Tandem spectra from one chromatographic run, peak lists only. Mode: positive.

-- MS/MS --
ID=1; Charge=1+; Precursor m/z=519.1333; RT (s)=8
|Mass|Abundance|
|:-:|:-:|
|382.9058|43|
|404.9182|37|
|433.8971|83|
|434.9845|31|
|455.8818|46|
|456.9432|26|
|459.0541|38|
|475.0822|41|
|477.9731|32|
|483.1731|21|
|501.3289|100|
|502.0443|50|
|503.0533|37|
|509.6611|20|

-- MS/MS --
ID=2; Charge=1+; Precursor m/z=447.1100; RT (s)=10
|Mass|Abundance|
|:-:|:-:|
|149.0219|15|
|149.0435|29|
|151.0401|12|
|158.9626|41|
|174.9365|21|
|187.0945|22|
|241.1034|16|
|261.0710|74|
|328.8792|20|
|341.0145|13|
|343.0127|49|
|359.0264|17|
|360.0284|19|
|361.0231|100|

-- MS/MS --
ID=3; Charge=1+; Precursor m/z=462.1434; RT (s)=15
|Mass|Abundance|
|:-:|:-:|
|345.1816|3|
|355.2619|6|
|376.9411|2|
|382.1583|2|
|399.2329|2|
|418.1641|3|
|419.9345|2|
|420.8995|4|
|427.2358|6|
|429.0905|3|
|444.1461|22|
|445.0906|100|
|453.0218|5|
|457.5599|3|

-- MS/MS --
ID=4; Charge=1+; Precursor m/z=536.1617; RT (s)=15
|Mass|Abundance|
|:-:|:-:|
|149.0437|51|
|167.0542|16|
|221.0826|11|
|223.0620|8|
|225.0412|6|
|239.0930|7|
|281.0491|62|
|283.0276|3|
|299.0596|100|
|341.0156|7|
|344.9735|35|
|359.0257|13|
|415.0333|13|
|520.9139|6|

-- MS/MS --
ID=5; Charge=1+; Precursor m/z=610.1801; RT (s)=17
|Mass|Abundance|
|:-:|:-:|
|91.0566|3|
|149.0436|13|
|167.0540|5|
|221.0824|26|
|239.0928|13|
|268.9767|3|
|281.0489|15|
|285.0074|36|
|299.0595|21|
|344.9723|5|
|355.0668|100|
|400.9803|9|
|415.0328|8|
|418.9924|8|

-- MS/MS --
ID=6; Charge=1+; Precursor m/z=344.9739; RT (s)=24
|Mass|Abundance|
|:-:|:-:|
|185.0556|5|
|198.9552|6|
|213.0606|12|
|217.1122|5|
|226.8371|7|
|245.0498|4|
|299.0962|6|
|300.0754|4|
|301.1187|9|
|309.1738|7|
|317.1497|6|
|326.1530|16|
|327.1072|100|
|328.2126|9|

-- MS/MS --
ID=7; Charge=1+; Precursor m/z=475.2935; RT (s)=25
|Mass|Abundance|
|:-:|:-:|
|363.1656|7|
|413.2360|7|
|415.1788|8|
|416.2073|22|
|419.2159|81|
|431.0943|24|
|439.3451|11|
|447.0975|9|
|457.1721|100|
|458.1755|33|
|459.1210|6|
|463.7350|6|
|466.0536|28|
|466.8295|27|

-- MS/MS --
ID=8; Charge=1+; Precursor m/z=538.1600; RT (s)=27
|Mass|Abundance|
|:-:|:-:|
|281.0768|7|
|283.0405|8|
|493.3227|10|
|494.2736|13|
|502.2958|8|
|503.2580|10|
|505.1244|25|
|519.3482|45|
|520.3004|84|
|521.1847|100|
|526.6069|15|
|528.6204|16|
|529.5328|30|
|532.0944|9|

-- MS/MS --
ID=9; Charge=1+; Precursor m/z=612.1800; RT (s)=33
|Mass|Abundance|
|:-:|:-:|
|133.0853|15|
|149.0432|18|
|221.0831|21|
|223.0798|11|
|239.0932|12|
|285.0079|25|
|287.0046|20|
|299.0565|15|
|301.0559|11|
|355.0667|59|
|356.0670|36|
|357.0645|100|
|402.9793|11|
|423.1920|12|

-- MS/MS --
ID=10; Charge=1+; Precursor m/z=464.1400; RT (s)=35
|Mass|Abundance|
|:-:|:-:|
|136.0743|50|
|160.8607|48|
|177.0999|53|
|250.8318|41|
|269.1201|55|
|276.7348|49|
|341.4150|44|
|408.5034|50|
|446.2440|100|

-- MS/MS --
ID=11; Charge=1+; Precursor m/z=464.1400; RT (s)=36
|Mass|Abundance|
|:-:|:-:|
|402.1909|6|
|404.2569|13|
|420.1939|10|
|422.2477|5|
|428.2419|11|
|429.2753|22|
|441.9806|6|
|445.5106|24|
|446.2296|100|
|447.1162|51|
|453.0722|14|
|455.1376|27|
|455.8839|10|
|458.3289|5|

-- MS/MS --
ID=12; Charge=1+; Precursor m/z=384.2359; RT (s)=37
|Mass|Abundance|
|:-:|:-:|
|263.0229|7|
|324.2160|11|
|325.0852|7|
|338.2988|7|
|340.1803|16|
|348.2329|8|
|349.1304|9|
|356.2008|7|
|365.2661|14|
|366.1823|100|
|367.1403|65|
|368.1804|6|
|374.6930|15|
|375.6827|7|

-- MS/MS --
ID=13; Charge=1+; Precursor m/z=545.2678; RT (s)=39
|Mass|Abundance|
|:-:|:-:|
|413.4104|5|
|483.3836|5|
|485.3219|9|
|486.2802|6|
|501.2422|24|
|502.2785|5|
|509.3759|16|
|516.6042|6|
|519.0287|6|
|522.9617|12|
|527.2196|100|
|528.1998|38|
|536.1923|20|
|536.9307|15|

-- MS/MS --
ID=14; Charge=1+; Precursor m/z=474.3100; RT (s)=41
|Mass|Abundance|
|:-:|:-:|
|119.0537|6|
|397.2469|6|
|414.0928|7|
|415.1983|100|
|416.2045|4|
|430.1787|5|
|438.2126|4|
|439.1487|4|
|443.9189|4|
|456.1967|43|
|457.2019|23|
|463.0941|9|
|465.0304|16|
|465.7877|9|

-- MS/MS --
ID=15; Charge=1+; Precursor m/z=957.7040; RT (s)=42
|Mass|Abundance|
|:-:|:-:|
|633.0907|9|
|679.6722|7|
|801.7003|22|
|827.5951|11|
|901.2092|42|
|912.5598|7|
|918.4883|10|
|927.0554|7|
|940.1312|100|
|942.3197|22|
|945.5439|27|
|948.6815|31|
|954.6540|19|
|957.7119|88|

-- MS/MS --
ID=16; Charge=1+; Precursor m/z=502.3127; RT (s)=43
|Mass|Abundance|
|:-:|:-:|
|102.9055|5|
|119.0846|17|
|121.0274|100|
|133.0841|8|
|153.1501|6|
|186.1046|6|
|234.8038|6|
|333.0725|12|
|339.2863|8|
|361.2715|24|
|409.1035|51|
|418.8752|5|
|475.0815|6|
|485.1220|18|

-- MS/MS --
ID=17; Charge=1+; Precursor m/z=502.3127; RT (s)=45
|Mass|Abundance|
|:-:|:-:|
|361.2162|82|
|401.4682|7|
|415.2169|35|
|441.2063|10|
|442.2118|8|
|445.2991|7|
|458.2460|11|
|459.3596|17|
|467.0031|10|
|472.4578|7|
|480.5273|12|
|484.2402|92|
|485.2548|100|
|493.2975|37|

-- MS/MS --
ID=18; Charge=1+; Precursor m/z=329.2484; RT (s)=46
|Mass|Abundance|
|:-:|:-:|
|97.1282|4|
|149.0406|4|
|174.9253|6|
|176.9706|4|
|187.0164|3|
|215.0913|11|
|229.1163|8|
|233.1075|4|
|250.9603|21|
|252.9647|47|
|255.1835|4|
|269.2093|4|
|311.1991|100|
|312.0986|6|

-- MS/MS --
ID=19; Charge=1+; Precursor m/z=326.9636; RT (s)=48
|Mass|Abundance|
|:-:|:-:|
|133.0080|7|
|174.9247|8|
|177.0822|4|
|227.1750|3|
|239.1083|3|
|250.9589|100|
|253.1008|8|
|267.2778|6|
|283.2054|3|
|291.1102|4|
|296.9971|5|
|308.1816|10|
|309.2083|36|
|310.1542|6|

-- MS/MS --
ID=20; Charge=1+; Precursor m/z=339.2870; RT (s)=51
|Mass|Abundance|
|:-:|:-:|
|191.1399|6|
|225.0966|6|
|251.0579|6|
|265.2148|16|
|267.0655|8|
|269.1989|8|
|279.2009|14|
|293.1581|8|
|303.2446|18|
|304.3401|19|
|311.1187|7|
|321.1969|100|
|322.1838|72|
|339.2821|55|

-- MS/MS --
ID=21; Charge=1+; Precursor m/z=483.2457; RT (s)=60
|Mass|Abundance|
|:-:|:-:|
|125.0307|6|
|199.0922|9|
|227.0423|26|
|281.1913|5|
|415.1778|53|
|439.0830|14|
|441.2386|7|
|446.4225|6|
|447.2786|10|
|448.0717|7|
|465.1115|100|
|466.1383|35|
|474.0058|8|
|474.9489|14|

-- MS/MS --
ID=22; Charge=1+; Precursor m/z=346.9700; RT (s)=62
|Mass|Abundance|
|:-:|:-:|
|108.0436|100|
|112.9137|3|
|191.1128|3|
|193.9174|3|
|254.0442|3|
|269.9765|7|
|271.9600|4|
|274.8452|3|
|311.0405|7|
|329.0490|31|

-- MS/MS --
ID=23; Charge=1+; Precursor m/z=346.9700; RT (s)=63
|Mass|Abundance|
|:-:|:-:|
|107.9893|16|
|151.0696|4|
|158.9847|4|
|240.0760|3|
|285.2354|4|
|287.1612|14|
|302.2273|7|
|303.1367|9|
|311.1060|9|
|319.1281|6|
|329.0320|100|
|330.1058|10|
|331.0121|4|
|338.0833|4|

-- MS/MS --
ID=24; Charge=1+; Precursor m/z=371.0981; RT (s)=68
|Mass|Abundance|
|:-:|:-:|
|91.0566|17|
|111.0428|7|
|129.0532|7|
|149.0434|9|
|266.9972|6|
|268.2601|18|
|268.9775|6|
|281.0486|6|
|285.0074|100|
|298.1550|5|
|299.0595|7|
|329.0854|5|
|350.9824|5|
|355.0654|8|

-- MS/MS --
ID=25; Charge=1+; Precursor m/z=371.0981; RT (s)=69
|Mass|Abundance|
|:-:|:-:|
|129.0218|2|
|146.9151|4|
|241.1910|3|
|259.1096|13|
|268.2055|4|
|353.1874|11|
|354.9959|100|

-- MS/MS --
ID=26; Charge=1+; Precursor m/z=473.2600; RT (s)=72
|Mass|Abundance|
|:-:|:-:|
|401.1037|10|
|413.1315|27|
|415.4165|11|
|416.2349|13|
|417.2698|22|
|429.2088|17|
|431.1104|27|
|437.3469|18|
|445.2545|10|
|455.1010|100|
|456.1463|57|
|461.4471|9|
|464.1368|11|
|464.7542|27|

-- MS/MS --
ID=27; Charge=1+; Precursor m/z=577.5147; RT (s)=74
|Mass|Abundance|
|:-:|:-:|
|239.1863|14|
|265.1501|36|
|479.3717|28|
|533.2671|12|
|536.2917|13|
|542.0062|12|
|543.1083|11|
|546.8321|13|
|559.2570|100|
|560.1595|71|
|561.1176|58|
|566.1494|45|
|568.6041|64|
|569.4452|16|

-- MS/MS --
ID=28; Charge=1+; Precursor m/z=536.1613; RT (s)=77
|Mass|Abundance|
|:-:|:-:|
|149.0436|45|
|167.0541|15|
|221.0825|10|
|223.0619|10|
|225.0413|3|
|239.0931|5|
|281.0489|66|
|299.0593|100|
|326.9631|4|
|341.0150|8|
|344.9734|26|
|359.0252|15|
|415.0329|37|
|520.9142|9|

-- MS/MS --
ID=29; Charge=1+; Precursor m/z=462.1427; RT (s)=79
|Mass|Abundance|
|:-:|:-:|
|345.2870|3|
|355.2119|3|
|402.1566|3|
|416.2296|3|
|417.2206|2|
|418.4806|3|
|427.1333|5|
|431.1619|4|
|434.2185|4|
|443.4008|3|
|444.1709|24|
|445.1049|100|
|453.0366|10|
|453.8084|4|

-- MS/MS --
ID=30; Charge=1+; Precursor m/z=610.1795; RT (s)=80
|Mass|Abundance|
|:-:|:-:|
|91.0566|4|
|149.0434|12|
|167.0538|4|
|221.0823|27|
|239.0927|13|
|281.0487|11|
|285.0071|34|
|299.0591|21|
|344.9735|6|
|355.0665|100|
|400.9811|8|
|415.0335|7|
|418.9903|6|
|425.3214|6|

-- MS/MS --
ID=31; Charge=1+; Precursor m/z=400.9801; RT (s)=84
|Mass|Abundance|
|:-:|:-:|
|201.1355|14|
|283.2039|12|
|299.1227|26|
|300.1704|44|
|301.2005|16|
|311.2956|15|
|327.0766|10|
|329.1701|20|
|355.1628|9|
|365.2253|17|
|383.2021|100|
|384.2173|27|
|385.8058|40|
|391.8209|14|

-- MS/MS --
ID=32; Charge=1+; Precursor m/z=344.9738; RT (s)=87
|Mass|Abundance|
|:-:|:-:|
|289.2334|3|
|309.0264|2|
|313.3184|4|
|315.1292|4|
|326.2998|15|
|327.1097|100|
|328.0729|9|
|328.9609|13|

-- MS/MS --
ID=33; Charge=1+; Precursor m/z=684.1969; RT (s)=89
|Mass|Abundance|
|:-:|:-:|
|91.0566|12|
|149.0437|34|
|167.0533|9|
|221.0826|32|
|225.0408|36|
|239.0931|14|
|281.0498|15|
|285.0074|36|
|299.0580|15|
|341.0149|45|
|355.0663|24|
|359.0258|100|
|400.9808|8|
|418.9909|9|

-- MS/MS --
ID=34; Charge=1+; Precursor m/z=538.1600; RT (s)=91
|Mass|Abundance|
|:-:|:-:|
|149.0436|68|
|151.0401|23|
|167.0542|18|
|281.0485|62|
|282.0483|18|
|283.0458|66|
|299.0592|83|
|300.0591|35|
|301.0565|100|
|346.9714|36|
|417.0305|57|
|460.9463|23|
|521.9143|45|
|522.9120|32|

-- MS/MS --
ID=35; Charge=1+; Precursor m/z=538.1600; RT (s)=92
|Mass|Abundance|
|:-:|:-:|
|281.0238|8|
|282.0677|5|
|283.0307|10|
|339.3628|5|
|353.3574|3|
|433.3279|3|
|505.0940|35|
|519.4702|8|
|520.3340|30|
|521.1479|100|
|521.9851|2|
|529.1354|3|

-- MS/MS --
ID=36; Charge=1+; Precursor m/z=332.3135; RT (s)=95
|Mass|Abundance|
|:-:|:-:|
|122.1314|16|
|243.2297|9|
|253.1655|8|
|254.0575|17|
|255.0354|16|
|256.1344|9|
|271.9922|8|
|284.2822|19|
|288.2112|11|
|290.2491|40|
|304.2334|15|
|314.0889|100|
|315.1148|49|
|324.0399|13|

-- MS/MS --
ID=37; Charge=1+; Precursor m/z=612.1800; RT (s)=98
|Mass|Abundance|
|:-:|:-:|
|149.0439|15|
|221.0823|43|
|239.0928|15|
|281.0485|16|
|285.0076|40|
|286.0080|18|
|287.0047|30|
|299.0595|22|
|300.0614|11|
|301.0575|12|
|355.0675|72|
|356.0676|39|
|357.0644|100|
|402.9824|17|

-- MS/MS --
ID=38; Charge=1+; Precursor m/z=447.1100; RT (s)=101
|Mass|Abundance|
|:-:|:-:|
|289.1141|2|
|343.0791|3|
|403.2090|4|
|404.2069|2|
|411.3428|4|
|416.2213|4|
|428.3517|3|
|429.1803|27|
|430.2360|8|
|431.0809|100|
|437.4586|2|
|438.4466|7|

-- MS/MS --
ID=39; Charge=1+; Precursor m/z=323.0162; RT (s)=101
|Mass|Abundance|
|:-:|:-:|
|98.9839|1|
|175.0017|1|
|251.0323|3|
|295.0210|4|
|304.0219|11|
|305.0247|5|
|323.0157|100|

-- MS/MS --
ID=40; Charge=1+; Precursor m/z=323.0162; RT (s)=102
|Mass|Abundance|
|:-:|:-:|
|253.2784|8|
|261.2376|14|
|263.1944|8|
|277.2003|10|
|279.1154|11|
|287.2937|17|
|288.0036|14|
|291.2124|7|
|295.1540|13|
|305.2585|100|
|306.0978|20|
|313.0478|6|
|313.9821|10|
|314.6660|7|

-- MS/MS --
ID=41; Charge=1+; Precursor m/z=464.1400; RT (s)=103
|Mass|Abundance|
|:-:|:-:|
|110.9014|20|
|148.0863|29|
|155.0819|22|
|199.8307|23|
|221.7853|23|
|237.2950|22|
|244.2173|22|
|287.2679|27|
|303.9628|22|
|358.2401|22|
|404.9357|100|
|446.0055|29|

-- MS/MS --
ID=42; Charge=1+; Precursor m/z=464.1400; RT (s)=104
|Mass|Abundance|
|:-:|:-:|
|197.0299|9|
|404.1284|17|
|420.0492|8|
|422.0522|6|
|428.5257|9|
|429.2886|14|
|432.9979|7|
|446.0711|100|
|447.0608|88|
|448.0659|6|
|451.7050|8|
|453.0412|11|
|454.8583|21|
|455.8344|14|

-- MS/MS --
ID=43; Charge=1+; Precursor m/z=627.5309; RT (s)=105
|Mass|Abundance|
|:-:|:-:|
|203.1911|3|
|269.2176|6|
|283.1776|3|
|341.3174|100|
|442.4440|6|
|529.3986|4|
|567.4088|4|
|591.3444|3|
|609.2025|24|
|610.3000|21|
|615.5951|37|
|616.4061|10|
|618.2004|4|
|618.9341|4|

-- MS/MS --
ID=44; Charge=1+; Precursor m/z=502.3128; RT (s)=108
|Mass|Abundance|
|:-:|:-:|
|361.2226|100|
|402.2338|6|
|411.2392|5|
|415.1595|32|
|443.1156|8|
|458.0658|5|
|459.3374|17|
|470.8930|6|
|480.4559|7|
|484.2288|85|
|485.2836|74|
|490.0915|7|
|493.0173|5|
|494.0050|18|

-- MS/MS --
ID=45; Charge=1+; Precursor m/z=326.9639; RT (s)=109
|Mass|Abundance|
|:-:|:-:|
|95.0850|2|
|98.9835|61|
|120.0468|2|
|133.0854|2|
|153.0692|2|
|174.9908|14|
|233.0355|4|
|250.9987|2|
|256.9567|3|
|280.8101|3|
|285.0079|2|
|308.0606|4|
|311.9363|2|
|326.9608|100|

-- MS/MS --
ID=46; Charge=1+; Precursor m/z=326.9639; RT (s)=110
|Mass|Abundance|
|:-:|:-:|
|133.0226|4|
|174.9350|8|
|177.1410|3|
|239.1413|2|
|250.9589|100|
|251.8668|3|
|267.2387|5|
|281.2493|4|
|291.1130|2|
|297.1083|4|
|308.2169|6|
|309.1090|21|
|310.0190|4|
|326.9653|7|

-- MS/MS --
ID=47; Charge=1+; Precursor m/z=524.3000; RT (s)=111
|Mass|Abundance|
|:-:|:-:|
|339.2916|57|
|419.3078|5|
|437.3609|3|
|462.3287|3|
|463.2170|3|
|478.2338|2|
|480.1443|3|
|481.3214|6|
|489.1817|3|
|493.7906|2|
|506.2176|100|
|507.2523|27|
|515.4449|2|
|516.4015|5|

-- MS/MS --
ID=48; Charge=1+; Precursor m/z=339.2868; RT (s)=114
|Mass|Abundance|
|:-:|:-:|
|197.0125|9|
|199.1105|7|
|222.9688|6|
|247.2562|11|
|265.1791|28|
|267.1473|15|
|269.2044|7|
|279.1900|21|
|283.2481|10|
|297.0610|12|
|303.2911|29|
|304.3365|36|
|321.1620|90|
|322.1962|100|

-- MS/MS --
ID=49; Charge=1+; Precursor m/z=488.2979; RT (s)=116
|Mass|Abundance|
|:-:|:-:|
|371.2200|8|
|401.0542|9|
|415.2852|100|
|429.3340|7|
|443.3939|6|
|444.2255|27|
|445.3251|8|
|453.2596|15|
|465.9159|20|
|470.2402|72|
|471.2065|57|
|472.1603|9|
|479.0364|22|
|480.0839|26|

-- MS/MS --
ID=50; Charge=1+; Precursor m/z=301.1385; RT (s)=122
|Mass|Abundance|
|:-:|:-:|
|103.0539|3|
|129.9447|3|
|156.0469|3|
|219.1420|3|
|240.2297|16|
|290.0404|3|
|301.1395|100|

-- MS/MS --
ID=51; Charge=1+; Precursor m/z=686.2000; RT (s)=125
|Mass|Abundance|
|:-:|:-:|
|341.0103|14|
|342.9918|14|
|355.1653|22|
|357.1198|25|
|429.0834|54|
|430.1609|42|
|431.0705|100|
|588.5604|13|
|642.2353|10|
|668.1407|32|
|669.5123|31|
|674.3248|32|
|675.2000|12|
|677.3236|9|

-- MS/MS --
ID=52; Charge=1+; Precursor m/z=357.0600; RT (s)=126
|Mass|Abundance|
|:-:|:-:|
|91.0569|16|
|92.0584|4|
|108.0434|25|
|233.0162|4|
|245.0794|5|
|259.9779|4|
|270.9752|6|
|285.0074|29|
|286.0073|13|
|287.0042|100|
|357.0637|100|

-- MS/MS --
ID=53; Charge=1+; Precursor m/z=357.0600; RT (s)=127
|Mass|Abundance|
|:-:|:-:|
|115.0026|17|
|245.0747|19|
|267.1706|20|
|269.0209|25|
|283.1294|9|
|287.0281|9|
|297.1575|8|
|321.2102|19|
|326.9926|18|
|329.1635|11|
|338.2419|11|
|339.1340|100|
|340.1460|39|
|348.3484|17|

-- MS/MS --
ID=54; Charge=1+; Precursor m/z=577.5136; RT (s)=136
|Mass|Abundance|
|:-:|:-:|
|239.1920|27|
|265.2372|32|
|479.4742|11|
|503.4437|14|
|533.3314|18|
|535.2554|15|
|541.2839|13|
|543.1897|13|
|559.3323|100|
|560.2627|72|
|561.2181|50|
|566.0259|32|
|568.7495|61|
|569.4410|14|

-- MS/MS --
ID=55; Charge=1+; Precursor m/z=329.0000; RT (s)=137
|Mass|Abundance|
|:-:|:-:|
|175.0060|9|
|176.9972|7|
|187.0791|5|
|199.1707|3|
|215.0985|6|
|250.9884|55|
|252.9426|100|
|268.8564|8|
|285.1899|3|
|293.3246|3|
|301.2106|3|
|310.2951|6|
|311.1974|60|
|312.1981|4|

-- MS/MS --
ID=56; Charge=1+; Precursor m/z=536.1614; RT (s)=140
|Mass|Abundance|
|:-:|:-:|
|149.0436|42|
|167.0541|14|
|221.0823|10|
|223.0618|10|
|225.0409|3|
|239.0928|6|
|281.0489|61|
|299.0593|100|
|326.9623|4|
|341.0144|8|
|344.9733|25|
|359.0249|15|
|415.0328|36|
|520.9133|11|

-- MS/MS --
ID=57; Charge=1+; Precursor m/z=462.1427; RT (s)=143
|Mass|Abundance|
|:-:|:-:|
|316.0666|3|
|342.3152|3|
|382.3884|3|
|400.3997|3|
|417.2672|6|
|418.3546|4|
|426.4872|4|
|434.2191|3|
|444.0459|31|
|445.0857|100|
|445.9664|3|
|452.1913|6|
|453.4097|9|
|457.1724|3|

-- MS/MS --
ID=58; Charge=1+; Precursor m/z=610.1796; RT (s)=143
|Mass|Abundance|
|:-:|:-:|
|91.0568|4|
|149.0434|13|
|167.0540|3|
|221.0824|27|
|239.0929|15|
|281.0489|12|
|285.0072|31|
|299.0592|20|
|344.9725|6|
|355.0666|100|
|400.9805|8|
|415.0323|7|
|418.9920|7|
|425.3239|4|

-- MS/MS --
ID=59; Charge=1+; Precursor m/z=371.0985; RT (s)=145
|Mass|Abundance|
|:-:|:-:|
|91.0567|13|
|111.0432|17|
|129.0534|19|
|149.0438|5|
|161.8354|4|
|185.1165|5|
|226.0831|4|
|266.9948|5|
|268.2619|12|
|268.9747|9|
|285.0075|100|
|336.6771|4|
|347.9068|6|
|355.0663|39|

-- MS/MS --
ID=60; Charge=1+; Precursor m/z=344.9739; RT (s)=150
|Mass|Abundance|
|:-:|:-:|
|106.0726|2|
|233.1466|3|
|283.1775|3|
|285.1048|3|
|289.1847|2|
|309.2735|3|
|313.2848|2|
|314.8635|5|
|326.1435|12|
|327.0941|100|
|328.3077|11|
|328.9775|12|

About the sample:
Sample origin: Homo sapiens
Acquired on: LTQ Orbitrap Velos
Preparation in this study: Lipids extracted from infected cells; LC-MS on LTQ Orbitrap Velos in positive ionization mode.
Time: 60 h post-infection
Dose: MOI 5
Method: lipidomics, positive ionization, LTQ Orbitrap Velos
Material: cells
Strain: 2B4
Treatment: icSARS-CoV delta ORF6 mutant infection
Project: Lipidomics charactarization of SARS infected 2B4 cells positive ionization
